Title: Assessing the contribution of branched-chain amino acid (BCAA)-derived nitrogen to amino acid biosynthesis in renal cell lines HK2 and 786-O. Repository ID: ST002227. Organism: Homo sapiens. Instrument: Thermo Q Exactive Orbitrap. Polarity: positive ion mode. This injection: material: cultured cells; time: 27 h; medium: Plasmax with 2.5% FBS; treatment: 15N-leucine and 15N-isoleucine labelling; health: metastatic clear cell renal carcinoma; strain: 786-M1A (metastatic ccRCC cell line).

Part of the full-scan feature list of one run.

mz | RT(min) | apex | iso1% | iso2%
88.075 | 11.09 | 7.2e5 | - | -
468.389 | 11.09 | 1.7e5 | - | -
146.027 | 11.09 | 1.1e5 | - | -
412.112 | 11.09 | 9.6e4 | - | -
128.143 | 11.09 | 9.6e4 | - | -
173.092 | 11.09 | 9.5e4 | - | -
199.144 | 11.09 | 8.8e4 | - | -
250.987 | 11.09 | 8.8e4 | - | -
220.177 | 11.09 | 8.4e4 | - | -
98.984 | 11.11 | 7.9e5 | - | -
184.063 | 11.11 | 4.1e5 | - | -
354.284 | 11.11 | 1.4e5 | - | -
183.101 | 11.11 | 1.4e5 | - | -
212.080 | 11.11 | 1.2e5 | - | -
236.149 | 11.11 | 1.0e5 | - | -
218.110 | 11.11 | 9.8e4 | - | -
540.445 | 11.11 | 9.1e4 | - | -
187.144 | 11.11 | 8.2e4 | - | -
122.081 | 11.13 | 2.3e5 | - | -
148.096 | 11.13 | 1.7e5 | - | -
221.138 | 11.13 | 1.4e5 | - | -
79.021 | 11.13 | 1.4e5 | - | -
452.393 | 11.13 | 1.2e5 | - | -
363.186 | 11.13 | 1.1e5 | - | -
226.180 | 11.13 | 9.4e4 | - | -
158.154 | 11.15 | 5.1e5 | - | -
184.048 | 11.15 | 2.1e5 | - | -
345.105 | 11.15 | 1.9e5 | - | -
141.138 | 11.15 | 1.7e5 | - | -
568.183 | 11.15 | 1.4e5 | - | -
430.070 | 11.15 | 1.3e5 | - | -
254.994 | 11.15 | 1.2e5 | - | -
218.149 | 11.15 | 1.2e5 | - | -
246.133 | 11.15 | 1.2e5 | - | -
157.097 | 11.15 | 1.2e5 | - | -
400.180 | 11.15 | 9.5e4 | - | -
145.979 | 11.15 | 8.3e4 | - | -
365.104 | 11.17 | 7.4e5 | - | -
576.192 | 11.17 | 3.7e5 | 26 | -
332.185 | 11.17 | 3.2e5 | - | -
198.185 | 11.17 | 1.6e5 | - | -
424.362 | 11.17 | 1.6e5 | - | -
134.081 | 11.17 | 1.5e5 | - | -
158.173 | 11.17 | 1.2e5 | - | -
172.110 | 11.17 | 8.9e4 | - | -
156.042 | 11.19 | 7.8e5 | - | -
184.140 | 11.19 | 2.7e5 | - | -
263.054 | 11.19 | 2.1e5 | - | -
367.120 | 11.19 | 1.7e5 | - | -
168.123 | 11.19 | 1.2e5 | - | -
214.006 | 11.19 | 1.1e5 | - | -
239.982 | 11.19 | 1.1e5 | - | -
142.117 | 11.19 | 8.7e4 | - | -
445.164 | 11.22 | 1.0e6 | 20 | 9
112.120 | 11.22 | 1.3e5 | - | -
304.299 | 11.22 | 1.1e5 | - | -
256.058 | 11.22 | 9.1e4 | - | -
131.106 | 11.22 | 8.3e4 | - | -
185.070 | 11.24 | 4.8e5 | - | -
184.047 | 11.24 | 4.6e5 | - | -
184.006 | 11.24 | 2.4e5 | - | -
395.160 | 11.24 | 2.1e5 | - | -
184.086 | 11.24 | 2.0e5 | - | -
264.047 | 11.24 | 1.8e5 | - | -
184.143 | 11.24 | 1.7e5 | - | -
212.063 | 11.24 | 1.5e5 | - | -
271.103 | 11.24 | 1.5e5 | - | -
234.088 | 11.24 | 1.2e5 | - | -
186.052 | 11.24 | 9.9e4 | - | -
370.170 | 11.24 | 9.0e4 | - | -
200.201 | 11.24 | 8.2e4 | - | -
207.159 | 11.26 | 2.2e5 | - | -
139.050 | 11.26 | 1.7e5 | - | -
108.081 | 11.26 | 1.7e5 | - | -
367.139 | 11.26 | 1.1e5 | - | -
138.066 | 11.26 | 1.0e5 | - | -
268.029 | 11.26 | 9.9e4 | - | -
98.984 | 11.28 | 8.4e5 | - | -
156.138 | 11.28 | 3.6e5 | - | -
284.032 | 11.28 | 3.2e5 | - | -
195.122 | 11.28 | 2.8e5 | - | -
125.000 | 11.28 | 2.7e5 | - | -
252.048 | 11.28 | 2.7e5 | - | -
251.054 | 11.28 | 2.4e5 | - | -
228.037 | 11.28 | 2.0e5 | - | -
336.139 | 11.28 | 2.0e5 | - | -
263.048 | 11.28 | 1.8e5 | - | -
276.166 | 11.28 | 1.5e5 | - | -
222.029 | 11.28 | 1.5e5 | - | -
340.027 | 11.28 | 1.4e5 | - | -
86.096 | 11.28 | 1.3e5 | - | -
358.121 | 11.28 | 1.3e5 | - | -
234.067 | 11.28 | 1.1e5 | - | -
232.094 | 11.28 | 1.1e5 | - | -
212.032 | 11.28 | 1.0e5 | - | -
302.147 | 11.28 | 9.5e4 | - | -
334.001 | 11.28 | 9.4e4 | - | -
253.999 | 11.28 | 9.0e4 | - | -
333.188 | 11.28 | 8.6e4 | - | -
264.054 | 11.28 | 8.6e4 | - | -
187.999 | 11.28 | 8.2e4 | - | -
201.159 | 11.28 | 8.2e4 | - | -
417.142 | 11.30 | 3.7e5 | - | -
90.091 | 11.30 | 2.7e5 | - | -
313.175 | 11.30 | 2.3e5 | - | -
232.040 | 11.30 | 2.1e5 | - | -
155.118 | 11.30 | 1.2e5 | - | -
215.023 | 11.30 | 1.1e5 | - | -
162.112 | 11.32 | 8.0e5 | - | -
231.097 | 11.32 | 5.0e5 | - | -
184.084 | 11.32 | 3.7e5 | - | -
280.091 | 11.32 | 3.1e5 | - | -
106.086 | 11.32 | 2.7e5 | - | -
189.179 | 11.32 | 1.3e5 | - | -
209.068 | 11.32 | 1.1e5 | - | -
111.044 | 11.32 | 1.1e5 | - | -
184.080 | 11.34 | 6.1e5 | - | -
173.021 | 11.34 | 1.4e5 | - | -
255.064 | 11.36 | 1.7e5 | - | -
92.070 | 11.36 | 1.4e5 | - | -
189.123 | 11.36 | 1.3e5 | - | -
184.100 | 11.38 | 3.8e5 | - | -
168.946 | 11.38 | 1.5e5 | - | -
184.106 | 11.38 | 1.1e5 | - | -
84.064 | 11.38 | 1.1e5 | - | -
205.081 | 11.38 | 8.4e4 | - | -
184.050 | 11.40 | 2.5e5 | - | -
112.120 | 11.40 | 1.5e5 | - | -
101.109 | 11.40 | 1.4e5 | - | -
137.984 | 11.40 | 1.1e5 | - | -
136.950 | 11.40 | 9.1e4 | - | -
88.075 | 11.43 | 8.4e5 | - | -
184.103 | 11.43 | 1.4e5 | - | -
274.909 | 11.43 | 1.2e5 | - | -
284.171 | 11.43 | 9.4e4 | - | -
211.169 | 11.43 | 8.3e4 | - | -
419.314 | 11.43 | 8.2e4 | - | -
537.165 | 11.45 | 1.9e5 | - | -
344.227 | 11.45 | 1.0e5 | - | -
126.136 | 11.45 | 9.3e4 | - | -
302.063 | 11.45 | 8.7e4 | - | -
215.164 | 11.47 | 1.3e5 | - | -
237.196 | 11.47 | 1.3e5 | - | -
245.082 | 11.47 | 1.2e5 | - | -
212.109 | 11.47 | 1.2e5 | - | -
252.003 | 11.47 | 9.0e4 | - | -
402.079 | 11.47 | 8.9e4 | - | -
614.481 | 11.47 | 8.7e4 | - | -
190.992 | 11.49 | 2.3e5 | - | -
184.003 | 11.49 | 1.5e5 | - | -
212.974 | 11.49 | 1.4e5 | - | -
378.070 | 11.49 | 1.1e5 | - | -
370.170 | 11.49 | 8.7e4 | - | -
275.103 | 11.51 | 8.2e5 | - | -
301.070 | 11.51 | 1.4e5 | - | -
144.993 | 11.51 | 1.3e5 | - | -
338.265 | 11.51 | 1.1e5 | - | -
241.030 | 11.51 | 9.6e4 | - | -
143.039 | 11.51 | 9.3e4 | - | -
98.984 | 11.53 | 9.1e5 | - | -
112.050 | 11.53 | 2.6e5 | - | -
405.198 | 11.53 | 2.2e5 | - | -
155.046 | 11.53 | 1.5e5 | - | -
260.052 | 11.53 | 1.5e5 | - | -
128.107 | 11.53 | 1.4e5 | - | -
214.969 | 11.53 | 1.3e5 | - | -
225.134 | 11.53 | 1.1e5 | - | -
184.092 | 11.53 | 1.1e5 | - | -
383.115 | 11.53 | 1.0e5 | - | -
220.177 | 11.53 | 1.0e5 | - | -
179.127 | 11.53 | 9.1e4 | - | -
311.199 | 11.53 | 8.4e4 | - | -
348.069 | 11.55 | 4.8e5 | - | -
142.122 | 11.55 | 2.0e5 | - | -
160.097 | 11.55 | 9.6e4 | - | -
276.118 | 11.55 | 9.6e4 | - | -
336.310 | 11.55 | 9.4e4 | - | -
280.091 | 11.57 | 1.0e6 | - | -
401.139 | 11.57 | 8.6e5 | - | -
431.072 | 11.57 | 4.9e5 | - | -
118.086 | 11.57 | 4.4e5 | - | -
310.234 | 11.57 | 4.1e5 | - | -
204.123 | 11.57 | 2.9e5 | - | -
402.137 | 11.57 | 1.7e5 | - | -
260.044 | 11.57 | 1.4e5 | - | -
245.060 | 11.57 | 1.4e5 | - | -
145.133 | 11.57 | 1.3e5 | - | -
212.081 | 11.57 | 1.3e5 | - | -
218.062 | 11.57 | 1.3e5 | - | -
308.063 | 11.57 | 1.3e5 | - | -
652.051 | 11.59 | 3.1e5 | 43 | -
298.096 | 11.59 | 2.7e5 | - | -
178.058 | 11.59 | 1.8e5 | - | -
199.084 | 11.59 | 1.7e5 | - | -
349.066 | 11.59 | 1.5e5 | - | -
115.075 | 11.59 | 1.3e5 | - | -
234.038 | 11.59 | 8.5e4 | - | -
166.064 | 11.59 | 8.4e4 | - | -
193.094 | 11.61 | 6.7e5 | - | -
250.093 | 11.61 | 2.6e5 | - | -
